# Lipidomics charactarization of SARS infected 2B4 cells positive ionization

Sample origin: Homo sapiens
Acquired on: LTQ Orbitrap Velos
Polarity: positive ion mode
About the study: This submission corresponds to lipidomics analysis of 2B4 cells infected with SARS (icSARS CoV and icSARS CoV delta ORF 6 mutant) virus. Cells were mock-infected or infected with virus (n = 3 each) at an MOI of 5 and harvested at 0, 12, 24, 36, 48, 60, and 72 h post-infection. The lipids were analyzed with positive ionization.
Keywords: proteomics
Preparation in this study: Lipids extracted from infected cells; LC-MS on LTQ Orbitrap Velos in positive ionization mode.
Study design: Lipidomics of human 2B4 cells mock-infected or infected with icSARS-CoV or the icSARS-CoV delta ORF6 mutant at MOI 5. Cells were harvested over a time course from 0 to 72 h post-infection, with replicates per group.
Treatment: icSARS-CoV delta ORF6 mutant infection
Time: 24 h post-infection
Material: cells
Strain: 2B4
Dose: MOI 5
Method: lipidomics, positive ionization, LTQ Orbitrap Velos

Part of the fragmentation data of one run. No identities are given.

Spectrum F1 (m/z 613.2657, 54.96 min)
-----
596.110 | 100
594.626 | 31
557.503 | 6
407.405 | 17
389.457 | 5
358.096 | 6
357.054 | 7
356.126 | 5
340.143 | 9
327.279 | 19
307.354 | 4
284.216 | 7
283.292 | 17
264.236 | 11
262.255 | 5
255.210 | 14
239.163 | 23
-----

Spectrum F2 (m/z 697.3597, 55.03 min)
-----
680.354 | 75
679.725 | 20
641.517 | 12
339.969 | 24
323.266 | 100
305.260 | 16
-----

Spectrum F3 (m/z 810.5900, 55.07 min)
-----
792.638 | 7
752.587 | 4
751.579 | 100
750.651 | 60
669.620 | 16
648.647 | 5
647.642 | 4
630.619 | 10
629.642 | 7
627.575 | 13
625.530 | 13
393.279 | 6
184.002 | 82
-----

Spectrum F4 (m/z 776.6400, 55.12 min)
-----
758.584 | 11
733.547 | 5
652.617 | 9
635.614 | 50
634.622 | 6
591.564 | 6
392.274 | 57
390.256 | 11
387.267 | 5
385.241 | 20
185.994 | 8
185.007 | 25
184.003 | 100
-----

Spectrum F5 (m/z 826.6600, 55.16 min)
-----
685.644 | 100
684.664 | 5
627.564 | 34
184.008 | 31
-----

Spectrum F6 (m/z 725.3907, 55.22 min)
-----
708.324 | 61
364.247 | 4
351.326 | 100
339.995 | 20
333.342 | 27
-----

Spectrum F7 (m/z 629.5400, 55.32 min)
-----
612.573 | 12
611.605 | 47
610.639 | 12
573.560 | 10
555.596 | 7
537.523 | 4
361.324 | 5
345.265 | 42
343.320 | 22
342.286 | 41
341.285 | 100
327.234 | 5
313.222 | 8
289.215 | 13
271.210 | 13
267.250 | 6
265.223 | 6
264.221 | 14
262.241 | 6
-----

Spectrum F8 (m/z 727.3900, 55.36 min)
-----
710.377 | 100
709.529 | 21
668.589 | 25
586.683 | 6
365.258 | 13
364.256 | 19
353.327 | 55
352.359 | 30
351.333 | 87
341.969 | 12
341.008 | 6
340.005 | 9
335.386 | 10
334.329 | 9
333.317 | 25
-----

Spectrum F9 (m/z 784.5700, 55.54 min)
-----
766.678 | 11
725.561 | 40
724.569 | 14
643.626 | 46
622.750 | 13
601.552 | 5
422.350 | 7
421.326 | 16
420.365 | 9
394.314 | 7
393.312 | 17
392.317 | 14
184.989 | 5
184.039 | 100
-----

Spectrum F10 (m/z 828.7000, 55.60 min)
-----
810.703 | 28
785.560 | 5
769.432 | 7
687.628 | 25
666.640 | 72
629.572 | 23
184.971 | 16
183.989 | 100
-----

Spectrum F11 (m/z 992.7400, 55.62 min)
-----
984.187 | 40
975.774 | 100
974.964 | 83
956.220 | 14
948.280 | 11
943.240 | 12
933.355 | 20
932.203 | 11
914.857 | 15
876.129 | 15
857.454 | 10
856.785 | 62
830.542 | 12
807.647 | 18
792.992 | 21
782.848 | 15
777.759 | 12
737.744 | 11
719.753 | 43
694.446 | 13
668.709 | 84
650.700 | 19
632.526 | 13
625.439 | 12
577.619 | 16
568.747 | 15
445.421 | 16
314.262 | 11
-----

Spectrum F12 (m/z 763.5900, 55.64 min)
-----
578.526 | 25
508.088 | 8
507.129 | 7
506.106 | 8
505.129 | 4
283.997 | 4
282.986 | 7
281.988 | 4
185.985 | 13
184.975 | 28
183.997 | 100
-----

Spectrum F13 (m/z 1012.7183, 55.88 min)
-----
1012.719 | 100
851.671 | 2
850.668 | 18
-----

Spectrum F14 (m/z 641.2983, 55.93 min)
-----
624.263 | 70
623.618 | 65
622.621 | 100
585.495 | 5
339.945 | 14
267.204 | 45
-----

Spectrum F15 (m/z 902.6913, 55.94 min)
-----
719.760 | 5
603.515 | 10
592.543 | 5
184.039 | 100
-----

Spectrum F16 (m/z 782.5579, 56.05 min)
-----
764.646 | 10
723.533 | 100
641.633 | 26
620.639 | 5
602.629 | 11
599.532 | 18
421.334 | 4
420.329 | 31
393.292 | 5
392.294 | 30
391.315 | 10
363.278 | 7
184.025 | 50
-----

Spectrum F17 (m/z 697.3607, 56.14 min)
-----
680.271 | 99
641.542 | 11
573.575 | 5
339.997 | 22
323.285 | 100
305.290 | 17
-----

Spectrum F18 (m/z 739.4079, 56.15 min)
-----
722.347 | 43
721.725 | 8
379.333 | 5
378.254 | 5
365.295 | 100
347.312 | 28
339.949 | 19
-----

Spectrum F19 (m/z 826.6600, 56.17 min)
-----
768.698 | 6
767.576 | 9
685.669 | 80
684.640 | 4
627.575 | 99
184.017 | 100
-----

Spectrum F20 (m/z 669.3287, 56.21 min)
-----
651.988 | 100
650.680 | 60
613.457 | 26
612.463 | 5
339.941 | 14
295.229 | 46
-----

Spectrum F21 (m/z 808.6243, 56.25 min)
-----
790.651 | 14
749.536 | 12
667.625 | 10
628.631 | 6
420.319 | 100
417.399 | 5
392.265 | 9
389.308 | 32
183.996 | 14
-----

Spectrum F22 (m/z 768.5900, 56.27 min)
-----
709.526 | 11
627.557 | 100
184.030 | 20
-----

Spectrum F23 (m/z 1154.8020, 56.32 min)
-----
992.812 | 24
830.801 | 19
668.680 | 100
650.653 | 22
-----

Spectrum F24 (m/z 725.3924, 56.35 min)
-----
708.219 | 76
666.518 | 6
365.247 | 14
364.249 | 19
362.276 | 5
361.312 | 4
351.332 | 100
339.995 | 19
333.348 | 24
-----

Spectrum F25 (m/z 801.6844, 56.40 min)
-----
784.708 | 16
759.553 | 6
661.619 | 9
184.969 | 13
183.995 | 100
-----

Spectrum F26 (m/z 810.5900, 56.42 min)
-----
792.699 | 11
752.657 | 15
751.560 | 100
750.602 | 21
669.649 | 50
648.677 | 20
630.653 | 39
627.578 | 15
625.569 | 17
422.322 | 12
421.326 | 25
420.342 | 12
390.287 | 14
184.010 | 91
-----

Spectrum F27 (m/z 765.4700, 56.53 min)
-----
748.329 | 94
746.850 | 5
705.514 | 9
641.617 | 13
640.617 | 19
624.531 | 25
409.409 | 83
408.440 | 55
407.409 | 100
391.414 | 32
390.393 | 21
389.408 | 43
378.285 | 4
323.978 | 16
322.989 | 9
321.967 | 20
186.018 | 6
184.990 | 11
184.022 | 34
-----

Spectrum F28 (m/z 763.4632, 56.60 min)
-----
746.370 | 33
407.405 | 100
389.387 | 39
321.979 | 20
184.980 | 4
184.026 | 19
-----

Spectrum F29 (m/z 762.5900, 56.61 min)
-----
577.547 | 17
186.099 | 8
185.044 | 14
184.043 | 100
-----

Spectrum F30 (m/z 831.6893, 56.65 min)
-----
813.723 | 33
772.573 | 4
669.703 | 31
668.702 | 5
184.991 | 4
184.026 | 100
-----

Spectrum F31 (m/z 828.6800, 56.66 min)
-----
810.715 | 6
769.523 | 5
687.639 | 13
666.658 | 16
629.564 | 12
184.941 | 6
183.996 | 100
-----

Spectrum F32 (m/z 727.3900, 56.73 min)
-----
710.417 | 83
709.768 | 41
671.574 | 10
668.617 | 100
629.564 | 7
586.625 | 12
391.290 | 6
366.312 | 8
365.231 | 25
364.260 | 35
363.312 | 14
353.332 | 54
352.415 | 27
351.394 | 84
341.977 | 15
341.013 | 9
339.958 | 13
335.364 | 10
333.399 | 14
-----

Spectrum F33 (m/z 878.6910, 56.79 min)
-----
761.692 | 7
737.674 | 15
605.543 | 5
577.507 | 4
183.992 | 100
-----

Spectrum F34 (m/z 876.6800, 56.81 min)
-----
859.699 | 6
817.651 | 5
735.652 | 19
691.730 | 9
603.598 | 14
577.544 | 28
526.425 | 5
183.992 | 100
-----

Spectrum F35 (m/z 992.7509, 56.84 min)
-----
975.743 | 15
974.763 | 14
856.594 | 20
830.840 | 42
668.656 | 100
650.696 | 10
-----

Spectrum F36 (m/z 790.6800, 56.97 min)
-----
772.746 | 7
649.576 | 14
605.569 | 100
185.002 | 14
184.009 | 92
-----

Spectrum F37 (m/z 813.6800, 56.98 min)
-----
795.728 | 24
754.637 | 10
651.673 | 15
650.686 | 7
649.640 | 4
633.663 | 26
632.644 | 14
631.650 | 10
628.549 | 34
184.016 | 100
-----

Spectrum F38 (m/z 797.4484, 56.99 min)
-----
780.408 | 100
738.641 | 5
737.574 | 7
423.422 | 66
184.012 | 12
-----

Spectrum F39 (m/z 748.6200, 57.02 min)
-----
730.518 | 5
607.575 | 14
385.255 | 10
364.224 | 27
184.986 | 5
184.006 | 100
-----

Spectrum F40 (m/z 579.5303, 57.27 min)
-----
579.538 | 100
561.561 | 1
453.232 | 1
323.259 | 1
267.206 | 13
249.190 | 3
239.163 | 18
221.163 | 2
165.073 | 1
151.083 | 2
137.031 | 2
123.061 | 2
-----

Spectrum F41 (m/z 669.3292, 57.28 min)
-----
652.332 | 47
651.681 | 72
650.684 | 100
613.465 | 5
339.974 | 13
295.249 | 42
-----

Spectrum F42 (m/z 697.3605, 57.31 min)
-----
680.209 | 100
678.694 | 4
641.530 | 8
573.576 | 5
411.346 | 14
340.002 | 26
323.268 | 98
305.348 | 18
-----

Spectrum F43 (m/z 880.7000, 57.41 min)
-----
863.666 | 14
862.791 | 4
821.748 | 6
749.716 | 5
621.607 | 5
579.646 | 4
185.999 | 8
184.969 | 29
184.007 | 100
-----

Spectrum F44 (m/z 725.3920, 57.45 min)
-----
708.365 | 50
707.703 | 13
666.566 | 6
365.235 | 16
364.264 | 16
362.271 | 5
351.324 | 100
339.945 | 21
333.318 | 27
-----

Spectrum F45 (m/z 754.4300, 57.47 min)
-----
737.246 | 69
711.630 | 5
695.489 | 14
613.558 | 17
394.263 | 4
393.258 | 11
392.270 | 31
380.394 | 100
379.383 | 35
363.282 | 9
362.361 | 32
361.345 | 12
340.976 | 5
339.967 | 17
-----

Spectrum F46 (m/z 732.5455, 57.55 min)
-----
714.582 | 10
591.568 | 13
420.294 | 30
393.261 | 4
392.258 | 14
369.300 | 5
364.219 | 17
313.206 | 4
184.009 | 100
-----

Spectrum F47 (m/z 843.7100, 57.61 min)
-----
825.716 | 32
824.719 | 13
505.212 | 7
186.014 | 5
184.986 | 24
183.998 | 100
-----

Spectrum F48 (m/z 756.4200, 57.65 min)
-----
739.404 | 63
738.671 | 19
697.576 | 14
696.422 | 5
392.329 | 5
390.256 | 5
382.362 | 25
381.374 | 25
380.364 | 100
379.349 | 31
364.336 | 11
363.388 | 9
362.362 | 29
361.349 | 10
342.957 | 4
341.967 | 18
340.047 | 5
183.995 | 6
-----

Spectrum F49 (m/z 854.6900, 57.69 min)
-----
836.763 | 4
795.627 | 11
794.631 | 9
713.667 | 40
655.613 | 6
184.997 | 6
184.010 | 100
-----

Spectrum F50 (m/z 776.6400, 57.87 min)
-----
758.565 | 10
635.597 | 9
591.575 | 18
577.548 | 7
392.292 | 54
390.261 | 15
387.325 | 5
385.264 | 19
185.011 | 9
184.019 | 100
-----

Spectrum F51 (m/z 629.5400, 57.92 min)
-----
612.615 | 9
611.611 | 6
345.257 | 26
343.293 | 25
342.272 | 49
341.286 | 100
292.256 | 5
289.245 | 6
271.212 | 9
267.211 | 6
264.240 | 16
-----
